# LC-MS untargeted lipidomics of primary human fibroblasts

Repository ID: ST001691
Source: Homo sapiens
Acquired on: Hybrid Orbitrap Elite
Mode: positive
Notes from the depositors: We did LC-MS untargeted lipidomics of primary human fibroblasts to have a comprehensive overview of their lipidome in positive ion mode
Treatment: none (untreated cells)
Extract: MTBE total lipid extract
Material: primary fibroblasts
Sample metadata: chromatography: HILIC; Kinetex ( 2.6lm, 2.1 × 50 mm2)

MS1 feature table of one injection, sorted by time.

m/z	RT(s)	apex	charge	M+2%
393.291	249	4.5e3	-	-
312.165	249	4.5e3	-	-
343.296	250	1.0e4	-	-
301.060	250	5.5e3	-	-
222.149	250	4.5e3	-	-
253.965	250	3.7e3	-	-
238.202	251	6.5e3	-	-
413.362	251	5.7e3	-	-
223.154	251	4.5e3	-	-
225.196	251	3.8e3	-	-
250.955	251	9.6e3	-	-
290.916	251	8.4e3	-	-
723.513	251	6.6e3	-	-
316.914	251	6.2e3	-	-
400.306	251	4.3e3	-	-
485.358	252	7.6e3	-	-
297.243	252	5.7e3	-	-
202.180	252	5.5e3	-	-
277.144	252	5.5e3	-	-
295.227	252	5.0e3	-	-
450.341	252	4.3e3	-	-
425.829	252	4.1e3	-	-
234.134	253	4.7e3	-	-
363.859	254	1.2e4	-	-
467.862	254	5.4e3	-	-
289.085	254	5.3e3	-	-
416.300	254	4.3e3	-	-
421.856	255	8.8e3	-	-
686.200	255	4.1e3	-	-
281.905	256	1.2e4	-	-
288.922	256	1.1e4	-	-
395.885	256	1.1e4	-	-
385.841	256	1.0e4	-	-
387.058	256	8.7e3	-	-
373.220	256	8.6e3	-	-
303.892	256	8.1e3	-	-
215.126	256	7.3e3	-	-
278.903	256	7.2e3	-	-
300.885	256	5.2e3	-	-
280.264	256	7.7e3	-	-
335.864	256	7.6e3	-	-
220.935	256	7.5e3	-	-
313.238	256	5.8e3	-	-
332.213	256	5.3e3	-	-
407.056	256	4.8e3	-	-
840.575	256	4.7e3	-	-
385.061	257	8.4e3	-	-
427.378	257	6.9e3	-	-
378.358	257	5.3e3	-	-
261.131	257	4.9e3	-	-
309.063	257	4.0e3	-	-
812.542	258	6.2e3	-	-
358.940	258	6.1e3	-	-
350.327	258	5.9e3	-	-
241.180	258	4.6e3	-	-
279.948	259	7.4e3	-	-
376.060	259	6.6e3	-	-
354.249	259	6.4e3	-	-
251.201	259	4.7e3	-	-
469.364	259	4.6e3	-	-
286.238	259	4.5e3	-	-
340.212	260	8.4e3	-	-
523.855	260	7.4e3	-	-
400.350	260	6.4e3	-	-
369.125	260	5.5e3	-	-
500.358	260	4.9e3	-	-
472.363	260	4.6e3	-	-
613.551	260	4.6e3	-	-
314.916	260	4.3e3	-	-
252.997	260	4.3e3	-	-
437.345	260	9.3e3	-	-
405.264	260	9.2e3	-	-
264.934	260	6.6e3	-	-
223.108	260	6.3e3	-	-
209.139	260	6.0e3	-	-
396.332	260	5.3e3	-	-
277.915	260	5.1e3	-	-
364.342	260	3.4e3	-	-
371.290	260	3.1e3	-	-
290.916	261	8.3e3	-	-
262.921	261	8.2e3	-	-
452.395	261	6.5e3	-	-
310.223	261	6.1e3	-	-
303.948	261	6.1e3	-	-
285.937	261	5.3e3	-	-
205.086	261	4.9e3	-	-
253.966	261	4.8e3	-	-
458.348	261	4.8e3	-	-
512.394	261	4.6e3	-	-
325.870	261	3.3e3	-	-
358.295	262	8.9e3	-	-
344.035	262	6.7e3	-	-
325.220	262	6.4e3	-	-
788.544	262	6.3e3	-	-
336.958	262	4.6e3	-	-
277.201	262	3.9e3	-	-
251.000	263	1.0e4	-	-
225.196	263	7.8e3	-	-
238.202	263	6.1e3	-	-
417.377	263	5.1e3	-	-
252.181	263	4.5e3	-	-
759.222	264	6.1e3	-	-
284.207	264	5.5e3	-	-
223.154	264	5.2e3	-	-
262.253	264	4.9e3	-	-
215.080	264	4.1e3	-	-
330.264	264	3.7e3	-	-
286.921	265	8.0e3	-	-
747.534	265	7.0e3	-	-
250.217	265	6.1e3	-	-
338.342	265	5.7e3	-	-
322.259	265	5.5e3	-	-
312.238	265	5.1e3	-	-
331.168	265	4.3e3	-	-
296.906	265	3.5e3	-	-
283.098	265	1.2e4	-	-
400.072	265	7.9e3	-	-
430.353	265	6.8e3	-	-
296.207	265	6.1e3	-	-
285.096	265	6.1e3	-	-
336.311	265	5.3e3	-	-
297.243	266	6.3e3	-	-
202.217	266	4.4e3	-	-
293.196	267	7.0e3	-	-
308.958	267	6.2e3	-	-
215.127	267	4.4e3	-	-
296.258	268	8.6e3	-	-
834.237	268	6.5e3	-	-
280.926	268	6.3e3	-	-
384.296	268	5.7e3	-	-
261.131	268	5.5e3	-	-
833.241	269	7.5e3	-	-
442.353	269	7.5e3	-	-
526.431	269	6.4e3	-	-
1146.341	269	4.6e3	-	-
345.898	269	1.2e4	-	-
367.877	269	1.0e4	-	-
306.300	269	9.6e3	-	-
255.159	269	6.6e3	-	-
345.895	269	6.3e3	-	-
304.148	269	4.9e3	-	-
266.196	269	4.0e3	-	-
207.159	270	1.2e4	-	-
464.843	270	1.2e4	-	-
402.321	270	1.1e4	-	-
386.327	270	8.1e3	-	-
472.363	270	7.0e3	-	-
450.321	270	5.6e3	-	-
346.032	270	5.0e3	-	-
246.170	270	4.1e3	-	-
409.888	271	1.2e4	-	-
340.212	271	9.9e3	-	-
533.812	271	8.7e3	-	-
430.316	271	7.7e3	-	-
414.321	271	7.6e3	-	-
407.056	271	7.4e3	-	-
210.134	271	7.2e3	-	-
512.394	271	6.8e3	-	-
413.883	271	6.8e3	-	-
610.576	271	6.7e3	-	-
528.389	271	5.6e3	-	-
396.856	271	5.4e3	-	-
414.867	271	5.0e3	-	-
223.989	272	9.5e3	-	-
498.379	272	7.5e3	-	-
372.311	272	7.2e3	-	-
500.358	272	6.7e3	-	-
416.337	272	6.0e3	-	-
444.332	272	5.9e3	-	-
792.605	272	5.5e3	-	-
222.149	272	5.2e3	-	-
436.848	272	4.5e3	-	-
200.201	272	4.2e3	-	-
314.269	272	3.8e3	-	-
417.377	272	3.4e3	-	-
324.238	273	1.0e4	-	-
737.546	273	5.9e3	-	-
267.196	273	5.8e3	-	-
251.201	273	5.5e3	-	-
254.196	273	4.1e3	-	-
413.363	273	3.1e3	-	-
428.337	274	8.0e3	-	-
486.379	274	5.0e3	-	-
347.183	274	3.3e3	-	-
313.238	274	6.7e3	-	-
322.259	274	6.6e3	-	-
486.342	274	6.1e3	-	-
215.128	274	4.0e3	-	-
256.176	274	3.5e3	-	-
236.149	274	2.1e3	-	-
465.376	275	8.6e3	-	-
252.217	275	6.8e3	-	-
209.201	275	6.5e3	-	-
209.154	275	5.1e3	-	-
204.123	275	4.3e3	-	-
298.186	276	1.1e4	-	-
275.110	276	9.1e3	-	-
396.314	276	8.4e3	-	-
420.319	276	7.4e3	-	-
262.074	276	6.7e3	-	-
374.290	276	6.5e3	-	-
600.468	276	5.1e3	-	-
407.206	276	4.4e3	-	-
471.342	276	3.4e3	-	-
235.154	277	7.7e3	-	-
354.932	277	6.9e3	-	-
312.238	277	6.0e3	-	-
301.060	277	5.8e3	-	-
303.948	277	4.4e3	-	-
393.291	277	4.2e3	-	-
526.431	277	3.6e3	-	-
252.997	278	7.6e3	-	-
280.264	278	7.3e3	-	-
906.259	278	5.8e3	-	-
268.212	278	5.8e3	-	-
379.249	278	5.0e3	-	-
363.172	278	4.9e3	-	-
221.074	278	4.9e3	-	-
324.274	278	4.4e3	-	-
755.531	279	9.8e3	2	-
458.347	279	6.8e3	-	-
380.337	279	6.5e3	-	-
262.921	279	5.2e3	-	-
385.061	279	4.9e3	-	-
350.874	279	4.9e3	-	-
221.139	279	4.4e3	-	-
227.201	279	2.9e3	-	-
610.184	279	1.1e4	-	-
384.296	279	7.1e3	-	-
338.254	279	6.2e3	-	-
681.483	279	6.1e3	-	-
304.300	279	4.6e3	-	-
834.600	280	1.0e4	-	-
319.136	280	9.1e3	-	-
277.144	280	5.8e3	-	-
359.911	280	5.3e3	-	-
667.642	280	4.9e3	-	-
416.337	280	3.6e3	-	-
356.191	280	3.0e3	-	-
342.212	281	8.5e3	-	-
317.171	281	7.0e3	-	-
424.363	281	6.1e3	-	-
308.280	281	5.2e3	-	-
224.186	281	5.0e3	-	-
250.954	281	5.0e3	-	-
389.345	281	3.7e3	-	-
343.296	282	7.9e3	-	-
386.327	282	7.6e3	-	-
836.615	282	6.8e3	-	-
284.207	282	5.7e3	-	-
663.454	283	8.8e3	-	-
478.389	283	6.1e3	-	-
556.441	283	5.5e3	-	-
613.552	283	3.9e3	-	-
766.574	283	8.2e3	-	-
664.623	283	6.8e3	-	-
441.332	283	5.7e3	-	-
279.232	283	5.7e3	-	-
463.192	283	5.5e3	-	-
210.170	283	5.3e3	-	-
254.196	283	4.1e3	-	-
282.279	284	5.0e3	-	-
413.363	284	4.7e3	-	-
205.086	284	4.3e3	-	-
259.098	285	5.7e3	-	-
525.324	285	5.1e3	-	-
450.321	285	4.9e3	-	-
385.306	285	3.8e3	-	-
269.211	286	7.8e3	-	-
401.262	286	7.2e3	-	-
354.249	286	6.6e3	-	-
358.207	287	9.0e3	-	-
369.125	287	8.5e3	-	-
777.544	287	7.8e3	2	-
722.527	287	7.3e3	-	-
248.238	287	7.2e3	-	-
444.332	287	6.2e3	-	-
313.238	287	5.4e3	-	-
414.321	287	4.4e3	-	-
281.248	287	4.2e3	-	-
796.622	288	9.6e3	-	-
389.269	288	6.4e3	-	-
388.254	288	6.3e3	-	-
804.553	288	6.0e3	-	-
463.317	288	5.8e3	-	-
223.989	288	5.7e3	-	-
796.585	288	5.1e3	-	-
228.232	288	4.6e3	-	-
422.290	288	1.1e4	-	-
792.590	288	7.9e3	-	-
290.916	288	6.2e3	-	-
310.231	288	6.1e3	-	-
244.206	288	3.2e3	-	-
556.441	289	6.7e3	-	-
760.219	289	6.0e3	-	-
301.060	289	4.9e3	-	-
636.593	289	4.8e3	-	-
281.196	289	4.7e3	-	-
223.170	289	4.5e3	-	-
268.139	289	3.5e3	-	-
420.319	290	7.6e3	-	-
470.384	290	7.0e3	-	-
512.415	290	6.8e3	-	-
794.569	290	6.2e3	-	-
750.559	290	5.4e3	-	-
400.306	290	4.8e3	-	-
681.484	291	5.8e3	-	-
288.956	291	5.6e3	-	-
407.056	291	5.2e3	-	-
223.154	291	5.0e3	-	-
279.090	291	5.0e3	-	-
364.342	291	4.9e3	-	-
300.254	291	3.5e3	-	-
814.632	292	1.1e4	-	-
393.291	292	7.4e3	-	-
528.389	292	5.1e3	-	-
797.625	292	4.9e3	-	-
202.180	292	4.0e3	-	-
279.180	293	8.8e3	-	-
800.617	293	8.2e3	-	-
477.368	293	8.2e3	-	-
346.032	293	6.9e3	-	-
465.376	293	6.3e3	-	-
414.358	293	5.4e3	-	-
253.180	293	4.7e3	-	-
440.358	293	4.5e3	-	-
452.394	293	4.2e3	-	-
907.260	293	3.4e3	-	-
402.233	293	1.1e4	-	-
744.590	293	8.6e3	-	-
1503.266	293	4.0e3	-	-
455.347	293	3.9e3	-	-
799.558	294	8.2e3	2	-
210.185	294	7.4e3	-	-
389.251	295	1.1e4	-	-
423.275	295	9.7e3	-	-
359.204	295	9.5e3	-	-
339.160	295	8.0e3	-	-
233.065	295	7.7e3	-	-
360.170	295	7.4e3	-	-
332.212	295	7.2e3	-	-
833.241	295	6.5e3	-	-
312.238	295	4.8e3	-	-
378.358	295	4.1e3	-	-
267.196	295	4.0e3	-	-
287.085	296	5.3e3	-	-
249.170	296	5.0e3	-	-
209.201	296	4.4e3	-	-
414.321	297	7.1e3	-	-
277.144	297	6.9e3	-	-
277.201	297	6.6e3	-	-
354.285	297	6.1e3	-	-
212.118	297	5.7e3	-	-
514.374	297	5.4e3	-	-
250.217	297	4.3e3	-	-
681.484	297	8.0e3	-	-
387.058	297	7.8e3	-	-
456.368	297	7.4e3	-	-
310.222	297	5.8e3	-	-
770.570	297	5.7e3	-	-
416.301	297	5.5e3	-	-
314.916	297	4.8e3	-	-
326.378	298	7.9e3	-	-
610.577	298	7.8e3	-	-
366.264	298	6.6e3	-	-
664.457	298	4.3e3	-	-
744.554	299	1.0e4	-	-
255.159	299	7.3e3	-	-
492.404	299	7.0e3	-	-
293.196	299	6.6e3	-	-
444.332	299	6.2e3	-	-
300.202	299	5.8e3	-	-
240.181	300	1.2e4	-	-
446.259	300	1.1e4	-	-
313.127	300	7.3e3	-	-
385.061	300	5.2e3	-	-
363.172	300	4.4e3	-	-
526.410	300	3.3e3	-	-
750.559	301	6.7e3	-	-
400.342	301	5.9e3	-	-
416.337	301	5.4e3	-	-
400.350	301	5.0e3	-	-
225.149	301	4.9e3	-	-
263.899	301	3.8e3	-	-
304.175	301	3.7e3	-	-
331.168	301	3.4e3	-	-
254.196	302	6.7e3	-	-
526.431	302	5.9e3	-	-
363.253	302	5.9e3	-	-
715.427	302	4.9e3	-	-
408.245	302	1.1e4	-	-
821.570	302	5.6e3	-	-
723.513	302	5.5e3	-	-
286.921	302	4.8e3	-	-
718.538	303	9.5e3	-	-
295.227	303	6.3e3	-	-
372.311	303	5.7e3	-	-
210.170	303	5.4e3	-	-
356.192	303	4.5e3	-	-
236.939	304	1.2e4	-	-
